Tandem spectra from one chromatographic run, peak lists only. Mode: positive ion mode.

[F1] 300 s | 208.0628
strong (>30%): 208.0642
medium (5-30%): 84.9622 135.0048 145.9864 162.0065 166.9786 168.0487 168.9491 184.0933 184.1105 197.0603 204.0286 204.0618
weak (<5%): 189.8691 196.1061

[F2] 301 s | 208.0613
strong (>30%): 208.0628
medium (5-30%): 88.9890 102.9695 132.9633 140.9715 144.9781 145.9905 150.9314 167.0153 169.9691 184.1110 185.1138 191.1119 197.0555 198.0365 199.0560 206.0710 206.0977

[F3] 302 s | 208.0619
strong (>30%): 208.0615
medium (5-30%): 84.9589 125.9838 128.0615 144.9917 150.9945 178.0062 185.0228 187.9996 197.0598 199.2522 202.9303

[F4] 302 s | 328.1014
strong (>30%): 328.1002
medium (5-30%): 105.0322 184.1089 194.9397 212.1042 223.1609 268.0991 269.1021 269.1736 277.0108 284.1013 302.1038 302.9344 303.9606 308.0052 317.0834 319.0813 319.1019

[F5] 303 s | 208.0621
strong (>30%): 125.9870 184.1079 208.0638
medium (5-30%): 144.0301 162.0080 180.9970 183.2095 197.0545 199.0546

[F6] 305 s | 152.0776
strong (>30%): 129.0623 133.0574 138.0679 152.0755
medium (5-30%): 97.9925 99.0315 108.0375 117.0377 120.0558 124.0077 126.0455 128.9794 131.0596 133.9288 136.0320 143.0208 143.0565 150.0729

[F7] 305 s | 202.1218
strong (>30%): 202.1229
medium (5-30%): 120.0545 138.0667 193.1142
weak (<5%): 115.9802 119.0533 128.0530 129.0626 137.0586 151.0450 153.0593 161.0941 172.0096 172.0788 178.0955 183.0635 184.1046 191.1010

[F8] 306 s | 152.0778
strong (>30%): 129.0615 138.0656 152.0772
medium (5-30%): 91.0366 105.0325 117.0392 118.0512 125.0277 126.0476 130.0544 132.0412 132.0679 137.0532 138.0229 141.0705 142.0622 149.0609 150.0740

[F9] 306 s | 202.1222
strong (>30%): 202.1221
medium (5-30%): 128.0544 129.0629 193.1178
weak (<5%): 111.1173 138.0062 140.0336 153.0721 153.9125 153.9957 159.9277 160.1028 161.0846 167.1964 168.0666 173.8789 174.0762 196.0141

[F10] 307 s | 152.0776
strong (>30%): 129.0603 150.0721 152.0742
medium (5-30%): 95.1039 98.9838 100.0412 116.0023 120.0591 123.0389 127.9694 133.0590 133.9766 138.0705 140.0514 140.9459 140.9763 141.0754 149.9700

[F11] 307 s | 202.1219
strong (>30%): 202.1210
medium (5-30%): 129.0655 156.0311 161.0875 162.0921 192.0740 193.1214
weak (<5%): 109.9902 127.0413 157.0773 159.9619 160.9647 162.0598 163.0599 163.0876 178.0791 187.1157 191.1191

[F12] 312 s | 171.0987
strong (>30%): 171.1010
medium (5-30%): 128.9947 130.9424 132.0343 137.0549 144.9556 148.0218 148.9754 149.9371 150.0146 165.9917
weak (<5%): 82.0667 110.0331 122.0154

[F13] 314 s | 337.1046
strong (>30%): 337.1013
medium (5-30%): 135.1121 197.9264 221.0149 274.2653 274.9168 275.1892 276.9587 319.1096 323.9687 335.1042
weak (<5%): 249.0771 256.9099 263.0689 276.8481 294.1649 299.0113 335.0699

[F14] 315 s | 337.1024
strong (>30%): 337.1029
medium (5-30%): 133.9321 156.1348 171.9677 183.0590 210.9481 226.9396 270.0202 271.0714 282.1866 290.1448 298.0210 301.0686 321.3185 324.9412 331.9027 334.9197
weak (<5%): 270.9445

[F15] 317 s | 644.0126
strong (>30%): 644.0081
medium (5-30%): 143.1203 254.9223 264.9989 275.0100 334.1089 337.1014 353.2078 356.9948 369.0473 519.3032 526.8545 537.9963 554.7957 568.9087 572.0280 586.3308 622.0860

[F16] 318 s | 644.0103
strong (>30%): 644.0073
medium (5-30%): 86.0838 140.0647 162.0571 303.0486 303.8688 332.9148 462.7924 478.9351 503.8148 517.0047 523.1315 532.2576 553.1157 566.9690 587.1277 602.9325 641.7468

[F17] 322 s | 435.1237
strong (>30%): 435.1234
medium (5-30%): 170.0603 172.0750 185.0803 186.0923 206.8945 214.1176 217.0780 226.1556 230.1525 242.1536 243.1628 244.1648 258.1527 274.0154 337.9883 365.0470 414.7585

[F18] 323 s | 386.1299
strong (>30%): 229.1102 386.1281
medium (5-30%): 127.0845 133.0722 148.9730 206.9968 215.0763 215.0973 217.1105 230.1261 231.1226 271.1250 273.9383 274.0008 285.8521 338.2548 345.0205 372.9067

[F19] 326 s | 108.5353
strong (>30%): 87.0035 96.0096
medium (5-30%): 86.0102 90.9021 98.0122

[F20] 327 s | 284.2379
strong (>30%): 284.2381
medium (5-30%): 112.0689 115.0570 117.0686 134.0542 143.0821 154.1679 156.0114 185.1116 193.1895 197.0131 213.0742 236.9889 263.0025 263.9080 266.0808 267.1879 282.2834

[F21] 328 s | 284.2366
strong (>30%): 284.2345
medium (5-30%): 84.9616 118.0731 119.9704 128.0580 131.0847 135.0356 143.0847 200.9689 205.0737 219.1175 235.9249 243.0617 252.3021 258.9168 265.2122 269.0706 270.9483

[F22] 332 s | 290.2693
strong (>30%): 290.2677
medium (5-30%): 113.0451 122.0811 123.1194 137.0235 143.0957 144.9883 156.0941 167.9891 213.1233 234.9813 237.0099 242.2564 243.2619 262.0742 273.2680 284.1898
weak (<5%): 242.1451

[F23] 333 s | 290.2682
strong (>30%): 288.2875 290.2679
medium (5-30%): 99.1147 115.9599 116.9864 121.1010 137.0948 165.9609 183.1394 219.9922 223.0592 227.1403 235.1986 242.2433 243.2529 246.8319 247.9152 253.0764

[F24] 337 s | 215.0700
strong (>30%): 215.0706
medium (5-30%): 166.0059 174.9534 181.9883 196.1112 204.0633 207.0667
weak (<5%): 113.9672 131.0493 131.9326 151.9623 168.9076 172.9584 184.1125 194.9423 212.1057

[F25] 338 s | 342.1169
strong (>30%): 268.0973 328.1039 342.1152
medium (5-30%): 184.1113 212.1068 269.0992 314.0869 316.0848 333.1125 334.0955 335.1023
weak (<5%): 298.0787 305.0758 327.0783

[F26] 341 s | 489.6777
strong (>30%): 268.0962 342.1167 489.6780
medium (5-30%): 269.0999 298.0747 314.0854 316.0858 328.1019 333.1125 334.0964
weak (<5%): 184.1113 212.1068 280.0645 319.0977 335.1012 343.1199 388.1061

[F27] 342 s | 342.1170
strong (>30%): 268.0971 342.1175
medium (5-30%): 184.1102 212.1111 269.0995 286.1111 298.0715 299.0822 314.0839 316.0828 319.1005 328.1014 333.1124 334.0969
weak (<5%): 270.0809 314.1309 333.3327 335.1040

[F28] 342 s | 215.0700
strong (>30%): 215.0703
medium (5-30%): 121.0150 164.9981 184.1098 190.0482 204.0626 204.2489 206.0643 212.1044
weak (<5%): 103.0052 131.9912 134.0127 149.9365 169.9786 181.0392 182.1245 196.1132 200.0244

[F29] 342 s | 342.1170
strong (>30%): 268.0960 333.1110 342.1171
medium (5-30%): 184.1127 212.1078 269.0963 270.1003 298.0721 314.0887 316.0790 319.0920 328.1017 334.0963 334.1179
weak (<5%): 268.0508 281.0707 314.0447 335.1041

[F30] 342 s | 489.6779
strong (>30%): 268.0961 342.1166 489.6778
medium (5-30%): 212.1058 269.0981 298.0761 314.0846 316.0838 319.0987 328.1009 333.1129 334.0952 343.1209 388.1044
weak (<5%): 184.1117 280.0624 286.1073 335.0978

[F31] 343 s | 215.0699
strong (>30%): 215.0690
medium (5-30%): 103.0083 113.9663 127.0398 146.0669 168.0827 172.9556 174.9929 185.1095 190.0459 199.0535 200.1480 204.0646 206.0575 210.0473 213.1082
weak (<5%): 197.1922 200.0414

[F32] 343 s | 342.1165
strong (>30%): 268.0977 333.1112 342.1149
medium (5-30%): 82.0257 203.0256 212.1073 213.1090 233.9689 269.0995 270.0724 314.0883 314.1401 315.0841 316.0299 328.1002 330.0747 333.2855 334.0902

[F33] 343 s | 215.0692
strong (>30%): 215.0698
medium (5-30%): 204.0631 204.1562 206.0641
weak (<5%): 84.9938 132.8879 149.9371 168.1161 184.1084 189.9967 190.0449 205.9729 209.0323

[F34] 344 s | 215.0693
strong (>30%): 215.0702
medium (5-30%): 184.1089 187.9881 204.9569 206.0270 206.0635 212.1072 213.0667
weak (<5%): 99.0399 128.0645 133.9282 145.0027 157.1225 163.0276 172.9549 174.9915 185.1095 192.8112

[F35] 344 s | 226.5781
strong (>30%): 144.0031 156.0308 203.9901 204.0620 210.0374 210.8004 211.1455 214.0633 215.0532 215.0796 215.1703 217.0718 222.9628 224.0732
medium (5-30%): 113.9650 141.9872 180.0166 222.9145

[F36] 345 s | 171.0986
strong (>30%): 171.1009
medium (5-30%): 150.0127 158.9897
weak (<5%): 122.9759 132.0004 148.0199 151.0423 152.9621 153.1230 165.0066 165.9744 166.0023

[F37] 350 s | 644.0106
strong (>30%): 336.1208 644.0120
medium (5-30%): 131.0869 191.9530 259.1288 268.0976 314.1367 334.1023 344.8970 388.7786 427.8225 459.2715 480.9510 524.3350 542.2222 579.0400 606.0190 608.1611

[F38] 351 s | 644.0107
strong (>30%): 336.1236 644.0104
medium (5-30%): 222.9325 315.1418 375.3226 391.2051 446.8008 479.7168 492.9452 538.0402 554.8943 554.9764 555.7282 560.0489 574.7766 582.6936 606.8928 625.0716

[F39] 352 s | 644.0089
strong (>30%): 644.0104
medium (5-30%): 95.0779 131.9940 185.0469 265.2455 334.1008 336.1277 368.7948 384.0844 396.9715 406.7543 428.8279 458.2552 484.2862 497.3693 534.1857 569.7949 641.3433

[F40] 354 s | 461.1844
strong (>30%): 461.1835
medium (5-30%): 80.9545 172.0752 173.0812 184.0768 185.0826 186.0848 187.0855 190.0803 242.1511 274.1450 293.8976 309.2646 321.0466 327.0172 410.0954 445.5351 457.0322

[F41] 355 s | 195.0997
strong (>30%): 167.0707 195.1004
medium (5-30%): 89.0600 95.0447 96.0529 107.0475 135.0257 135.0439 138.0679 149.0482 168.0691 170.9575 170.9906 172.9734 173.0643 181.1227 183.9917 191.1066

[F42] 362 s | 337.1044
strong (>30%): 337.1061
medium (5-30%): 95.0914
weak (<5%): 91.0511 204.9291 208.1404 212.8725 219.8337 235.1331 241.0987 258.1653 260.9598 261.0180 266.9683 284.9249 291.1952 319.8664 324.0059 331.2210

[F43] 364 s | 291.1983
strong (>30%): 259.1725 291.1991
medium (5-30%): 75.0256 97.1056 121.0262 156.0780 179.1590 179.9436 195.1843 202.1042 203.0478 206.0502 208.8174 237.0280 247.1268 254.0049 260.1738 272.0114

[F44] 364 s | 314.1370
strong (>30%): 268.0991
medium (5-30%): 106.0796 149.0587 151.0825 179.9829 184.1128 212.1090 249.1882 250.9465 268.0308 269.0957 269.9346 272.9751 286.1124 295.8793 297.1322 314.1357
weak (<5%): 165.0047

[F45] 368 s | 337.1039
strong (>30%): 337.1015
medium (5-30%): 137.1203 149.0092 149.0579 151.0735 204.9346 212.0671 214.9616 217.0329 242.0538 263.8798 269.9509 276.9547 278.2431 279.9073 308.1020 318.3246
weak (<5%): 80.9394

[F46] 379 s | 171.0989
strong (>30%): 171.0987
medium (5-30%): 88.0108 88.9520 91.0048 125.9841 137.0943 144.9795 149.9312 150.0136 154.0878 156.0005 160.0082
weak (<5%): 136.9731

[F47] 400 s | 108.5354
strong (>30%): 86.9893 87.0037 96.0075 105.0138

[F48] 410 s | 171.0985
strong (>30%): 171.0991
medium (5-30%): 129.0293 131.9864 149.9316 152.9761 168.0297

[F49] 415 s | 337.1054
strong (>30%): 337.1017
medium (5-30%): 89.0586 99.0792 107.0708 119.9811 163.0233 199.8684 230.8331 234.9135 244.0225 294.9574 332.8882

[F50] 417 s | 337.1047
strong (>30%): 337.1017
medium (5-30%): 165.0084 175.0303 201.0812 206.9874 230.8341 244.9123 250.9766 262.9712 276.9763 316.9245 330.0499 331.2159 334.9054
weak (<5%): 231.9070

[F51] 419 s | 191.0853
strong (>30%): 191.0856
medium (5-30%): 189.0695
weak (<5%): 113.0953 123.9638 125.9590 144.9802 145.0466 152.0242 166.9920 169.9888 170.0827 183.0068 187.9751

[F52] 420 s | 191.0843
strong (>30%): 191.0849
medium (5-30%): 85.9636 128.0195 135.0402 151.0769 160.9928 165.0665 171.9492

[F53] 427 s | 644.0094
strong (>30%): 644.0128
medium (5-30%): 129.0973 220.9343 237.1304 276.1781 286.9276 303.1543 330.1988 355.0492 366.9716 389.2713 413.9686 439.0743 443.1509 444.9398 578.6240 600.9551 611.1550

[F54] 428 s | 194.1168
strong (>30%): 194.1193
medium (5-30%): 83.0150 135.0448 151.9342 157.0171 166.0756

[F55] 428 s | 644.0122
strong (>30%): 644.0089
medium (5-30%): 136.0745 137.1306 332.8628 341.0590 347.1890 356.0852 364.8952 370.8051 394.9022 436.4866 440.7575 497.2139 509.9188 538.3083 576.0779 608.2903 608.3599

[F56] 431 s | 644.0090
strong (>30%): 644.0070
medium (5-30%): 135.0020 195.9996 202.9725 224.9165 237.1229 258.1523 268.0657 284.9632 362.9512 419.1915 452.8994 454.7997 454.8559 490.7758 523.9819 536.2821 579.1417

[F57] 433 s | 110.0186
strong (>30%): 87.0042 95.0117 96.0065 97.0249 104.0172 110.0191
medium (5-30%): 97.9509

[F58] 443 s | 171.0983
strong (>30%): 171.0984
medium (5-30%): 84.9580 88.9059 93.9726 110.0579 117.9440 119.0020 124.9729 132.0009 149.9407 150.0158 156.0371
weak (<5%): 140.0275 153.9395

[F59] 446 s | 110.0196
strong (>30%): 87.0013 96.0073 97.0021 98.0128 105.0114 107.0236
medium (5-30%): 99.0150

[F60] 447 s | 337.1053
strong (>30%): 337.1095
medium (5-30%): 217.0736 218.9017 222.9599 236.9830 239.1886 286.0175 316.9296
weak (<5%): 123.1168 139.0795 161.0849 231.9460 234.0249 260.2141 303.1967 310.8943 312.8765 331.2178

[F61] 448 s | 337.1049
strong (>30%): 337.1028
medium (5-30%): 97.0290 123.1168 174.8823 220.8850 240.8980 253.0777 255.0259 275.9908 277.1857 279.0373 290.9498 291.9591 300.9214 318.9909 321.3178 335.2207 335.3070

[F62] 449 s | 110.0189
strong (>30%): 87.0023
medium (5-30%): 88.0039 96.0061 98.0056 99.0115 110.0168

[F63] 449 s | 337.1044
strong (>30%): 337.1027
medium (5-30%): 81.0549 181.0483 221.0822 249.0564 250.9919 278.1770 283.2459 294.9034 295.8398 305.1510 335.3489

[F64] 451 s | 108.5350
strong (>30%): 77.9958 86.9736 86.9962 96.0074
medium (5-30%): 86.0064

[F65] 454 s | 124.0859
strong (>30%): 124.0860
medium (5-30%): 84.9593 121.0479 122.0956

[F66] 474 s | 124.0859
strong (>30%): 124.0856
medium (5-30%): 84.9581 97.0251 113.9620
weak (<5%): 106.0173

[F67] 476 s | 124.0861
strong (>30%): 124.0859
medium (5-30%): 84.9557

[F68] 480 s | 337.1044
strong (>30%): 337.1074
medium (5-30%): 101.0568 130.0738 157.9699 202.1182 242.9714 263.0958 265.0907 282.1020 289.9968 292.9651 293.9809 298.8614 310.9617 335.1685
weak (<5%): 235.0810 252.8124 323.3058

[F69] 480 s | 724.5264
strong (>30%): 184.0746 361.2758 362.2760 364.2607 724.5360
medium (5-30%): 129.1049 133.0980 159.1006 203.1886 279.2710 330.2809 337.2679 349.0630 475.2435 485.2941 583.5163 584.4822 706.5114

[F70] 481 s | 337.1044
strong (>30%): 337.1019
medium (5-30%): 140.0664 171.1042 210.1378 223.0722 247.2428 249.0128 266.8659 308.8881 314.9488 316.9562 335.0567 335.3132
weak (<5%): 294.9125

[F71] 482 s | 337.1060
strong (>30%): 337.1071
medium (5-30%): 118.0866 142.1023 167.0191 174.9778 203.0228 217.0910 306.9389 307.0101 312.1596 312.8974 321.2381 335.0706
weak (<5%): 321.3116

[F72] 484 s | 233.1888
strong (>30%): 233.1897
medium (5-30%): 217.1565
weak (<5%): 154.9334 159.0791 201.0203 205.0684 206.0435 215.1247 218.1634 223.0789

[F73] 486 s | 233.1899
strong (>30%): 233.1896
medium (5-30%): 214.1187 217.1587
weak (<5%): 95.0506 116.9961 120.0869 121.0964 160.0744 160.1078 161.0816 167.9492 168.8669 183.0573 184.0021 187.0596 187.1098

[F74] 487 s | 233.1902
strong (>30%): 233.1899
medium (5-30%): 145.0076 160.0739 162.0962 196.9952 205.0722 217.1556
weak (<5%): 151.1241 201.1255 216.1386 217.1091

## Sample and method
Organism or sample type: Homo sapiens
Mass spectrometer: maXis
Study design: Longitudinal sputum samples from six adults with cystic fibrosis were collected over about a year through stable periods, exacerbations and antibiotic treatment. The study examines how the microbiome and metabolome change over time and across disease states.
Sample: clinical group: cystic fibrosis; material: sputum; method: Bruker maXis Impact II, C18 reversed-phase LC-MS/MS; extract: ethyl acetate and methanol
Dataset: Longitudinal CF Sputum Samples
MassIVE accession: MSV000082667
